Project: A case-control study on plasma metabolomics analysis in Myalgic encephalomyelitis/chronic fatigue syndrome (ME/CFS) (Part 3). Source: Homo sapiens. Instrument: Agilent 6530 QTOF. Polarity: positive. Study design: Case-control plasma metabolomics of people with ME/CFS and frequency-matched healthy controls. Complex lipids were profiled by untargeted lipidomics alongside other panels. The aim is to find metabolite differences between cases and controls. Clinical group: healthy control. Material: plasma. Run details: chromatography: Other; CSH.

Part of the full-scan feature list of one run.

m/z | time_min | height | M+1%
391.278 | 2.00 | 3.1e3 | -
457.438 | 2.00 | 2.7e3 | -
226.211 | 2.02 | 7.4e3 | -
276.199 | 2.02 | 3.5e3 | -
219.206 | 2.02 | 2.5e3 | -
533.252 | 2.02 | 2.5e3 | -
214.095 | 2.03 | 2.5e3 | -
331.282 | 2.03 | 5.5e3 | -
152.051 | 2.04 | 3.6e3 | -
151.096 | 2.06 | 3.8e3 | -
139.124 | 2.07 | 3.7e3 | -
508.863 | 2.07 | 2.9e3 | -
439.423 | 2.07 | 2.8e3 | -
242.220 | 2.07 | 2.4e3 | -
352.317 | 2.08 | 7.2e3 | -
214.090 | 2.08 | 3.7e3 | -
241.220 | 2.08 | 6.1e3 | -
144.174 | 2.08 | 4.3e3 | -
426.200 | 2.08 | 2.7e3 | -
524.884 | 2.08 | 2.6e3 | -
275.275 | 2.09 | 4.6e3 | -
228.202 | 2.09 | 4.4e3 | -
125.986 | 2.10 | 3.6e3 | -
391.283 | 2.10 | 2.9e3 | -
152.056 | 2.10 | 2.8e3 | -
267.253 | 2.10 | 2.5e3 | -
255.235 | 2.12 | 3.8e3 | -
544.366 | 2.12 | 2.8e3 | -
250.987 | 2.13 | 6.5e3 | -
240.223 | 2.13 | 3.4e3 | -
548.926 | 2.13 | 3.1e3 | -
348.304 | 2.13 | 2.8e3 | -
350.301 | 2.13 | 8.5e3 | -
125.093 | 2.13 | 7.1e3 | -
323.195 | 2.13 | 5.9e3 | -
283.262 | 2.13 | 2.9e3 | -
360.362 | 2.13 | 2.9e3 | -
140.079 | 2.13 | 2.6e3 | -
380.275 | 2.14 | 3.5e3 | -
427.385 | 2.14 | 3.1e3 | -
383.327 | 2.14 | 2.9e3 | -
270.021 | 2.14 | 2.8e3 | -
146.980 | 2.15 | 2.9e3 | -
338.091 | 2.16 | 3.5e3 | -
428.371 | 2.16 | 2.9e3 | -
258.099 | 2.17 | 5.3e3 | -
138.122 | 2.17 | 4.4e3 | -
214.190 | 2.17 | 3.3e3 | -
133.141 | 2.17 | 2.7e3 | -
379.238 | 2.18 | 3.6e3 | -
445.391 | 2.18 | 2.7e3 | -
300.287 | 2.18 | 6.5e3 | 34
300.289 | 2.19 | 5.8e3 | -
144.170 | 2.20 | 3.9e3 | -
502.825 | 2.20 | 2.7e3 | -
420.302 | 2.20 | 2.5e3 | -
402.342 | 2.23 | 3.3e3 | -
783.498 | 2.23 | 2.4e3 | -
613.258 | 2.25 | 1.3e4 | 32
166.099 | 2.25 | 6.7e3 | -
630.330 | 2.25 | 5.4e3 | -
144.175 | 2.25 | 3.6e3 | -
338.094 | 2.25 | 2.8e3 | -
568.339 | 2.25 | 2.7e3 | -
990.208 | 2.26 | 5.1e3 | 52
1026.186 | 2.26 | 3.7e3 | 63
138.126 | 2.26 | 3.7e3 | -
146.155 | 2.26 | 3.1e3 | -
649.238 | 2.26 | 2.5e3 | -
267.253 | 2.26 | 2.5e3 | -
546.352 | 2.27 | 1.0e4 | -
707.195 | 2.27 | 4.6e3 | -
651.231 | 2.27 | 2.9e3 | -
218.119 | 2.27 | 2.5e3 | -
352.249 | 2.27 | 2.4e3 | -
709.191 | 2.27 | 4.4e3 | -
162.118 | 2.27 | 3.1e3 | -
125.095 | 2.29 | 6.2e3 | -
391.287 | 2.29 | 2.6e3 | -
426.201 | 2.29 | 2.5e3 | -
140.077 | 2.30 | 2.8e3 | -
228.208 | 2.31 | 4.2e3 | -
237.174 | 2.31 | 2.7e3 | -
482.322 | 2.32 | 4.4e3 | -
570.453 | 2.32 | 2.6e3 | -
272.263 | 2.32 | 2.5e3 | -
242.123 | 2.33 | 5.3e3 | -
138.126 | 2.33 | 3.3e3 | -
445.395 | 2.33 | 3.2e3 | -
217.107 | 2.33 | 2.5e3 | -
502.820 | 2.33 | 2.5e3 | -
386.271 | 2.34 | 7.1e3 | -
402.334 | 2.34 | 6.6e3 | -
464.324 | 2.34 | 2.6e3 | -
387.278 | 2.35 | 7.8e3 | -
482.401 | 2.35 | 5.7e3 | 40
239.150 | 2.35 | 4.2e3 | -
200.164 | 2.35 | 4.0e3 | -
283.261 | 2.35 | 4.0e3 | -
524.880 | 2.36 | 2.6e3 | -
435.314 | 2.36 | 2.5e3 | -
438.378 | 2.37 | 8.0e3 | -
748.038 | 2.37 | 3.0e3 | -
394.350 | 2.37 | 6.4e3 | -
275.275 | 2.37 | 5.6e3 | -
135.085 | 2.37 | 4.9e3 | -
380.280 | 2.37 | 4.1e3 | -
650.437 | 2.38 | 4.6e3 | 28
424.261 | 2.41 | 4.7e3 | -
426.197 | 2.41 | 3.5e3 | -
391.282 | 2.41 | 3.3e3 | -
133.143 | 2.41 | 3.2e3 | -
272.256 | 2.42 | 3.6e3 | -
358.362 | 2.42 | 3.1e3 | -
222.116 | 2.42 | 2.6e3 | -
136.075 | 2.42 | 2.5e3 | -
200.074 | 2.44 | 5.1e3 | -
228.106 | 2.44 | 3.8e3 | -
440.214 | 2.44 | 2.8e3 | -
152.050 | 2.45 | 2.6e3 | -
157.109 | 2.45 | 2.4e3 | -
231.140 | 2.45 | 2.4e3 | -
267.251 | 2.46 | 2.8e3 | -
165.113 | 2.47 | 4.9e3 | -
453.229 | 2.47 | 4.1e3 | -
338.093 | 2.47 | 3.1e3 | -
351.303 | 2.47 | 2.8e3 | -
428.369 | 2.48 | 3.8e3 | -
391.290 | 2.48 | 2.7e3 | -
283.262 | 2.49 | 4.3e3 | -
228.206 | 2.50 | 4.3e3 | -
136.064 | 2.50 | 2.9e3 | -
267.255 | 2.50 | 2.8e3 | -
178.121 | 2.51 | 5.7e3 | -
385.377 | 2.52 | 1.3e4 | 28
151.096 | 2.52 | 4.7e3 | -
240.227 | 2.52 | 3.5e3 | -
214.089 | 2.52 | 3.4e3 | -
453.226 | 2.53 | 4.2e3 | -
430.384 | 2.53 | 2.9e3 | -
374.363 | 2.55 | 5.0e3 | -
521.888 | 2.55 | 3.4e3 | -
246.243 | 2.55 | 2.9e3 | -
346.274 | 2.56 | 1.2e4 | -
367.267 | 2.56 | 4.4e3 | -
924.017 | 2.56 | 3.7e3 | -
162.115 | 2.56 | 3.0e3 | -
270.021 | 2.57 | 2.5e3 | -
272.263 | 2.57 | 2.7e3 | -
222.112 | 2.57 | 2.6e3 | -
312.360 | 2.58 | 4.2e3 | -
267.253 | 2.58 | 3.0e3 | -
218.124 | 2.58 | 2.6e3 | -
283.276 | 2.59 | 7.1e3 | -
326.315 | 2.59 | 5.2e3 | -
146.153 | 2.59 | 2.8e3 | -
354.334 | 2.60 | 9.3e3 | 27
242.121 | 2.61 | 4.6e3 | -
441.438 | 2.61 | 4.5e3 | -
214.092 | 2.61 | 3.7e3 | -
214.191 | 2.64 | 4.1e3 | -
240.224 | 2.64 | 3.7e3 | -
379.232 | 2.64 | 3.6e3 | -
144.984 | 2.64 | 3.6e3 | -
441.442 | 2.65 | 5.2e3 | -
336.325 | 2.65 | 3.7e3 | -
378.217 | 2.66 | 1.3e4 | -
300.286 | 2.66 | 5.7e3 | -
398.372 | 2.66 | 4.0e3 | -
674.463 | 2.66 | 3.0e3 | -
162.112 | 2.66 | 2.7e3 | -
510.392 | 2.66 | 2.5e3 | -
348.306 | 2.66 | 5.2e3 | -
206.094 | 2.66 | 3.0e3 | -
426.200 | 2.66 | 2.8e3 | -
331.282 | 2.67 | 1.0e4 | -
348.309 | 2.67 | 5.0e3 | -
165.112 | 2.67 | 4.3e3 | -
228.110 | 2.67 | 3.7e3 | -
391.286 | 2.67 | 3.2e3 | -
258.102 | 2.68 | 4.2e3 | -
122.062 | 2.69 | 1.3e4 | -
434.170 | 2.69 | 3.2e3 | -
218.122 | 2.69 | 2.4e3 | -
714.468 | 2.70 | 1.1e4 | 59
382.308 | 2.70 | 5.2e3 | -
352.249 | 2.70 | 2.7e3 | -
551.924 | 2.71 | 4.5e3 | -
469.411 | 2.71 | 3.4e3 | -
168.117 | 2.71 | 2.4e3 | -
239.148 | 2.71 | 3.7e3 | -
246.239 | 2.71 | 2.8e3 | -
326.377 | 2.72 | 3.4e3 | -
383.322 | 2.72 | 2.5e3 | -
240.229 | 2.73 | 5.5e3 | -
453.229 | 2.73 | 4.6e3 | -
357.299 | 2.73 | 3.6e3 | -
152.051 | 2.73 | 3.2e3 | -
228.206 | 2.74 | 3.7e3 | -
138.120 | 2.74 | 3.6e3 | -
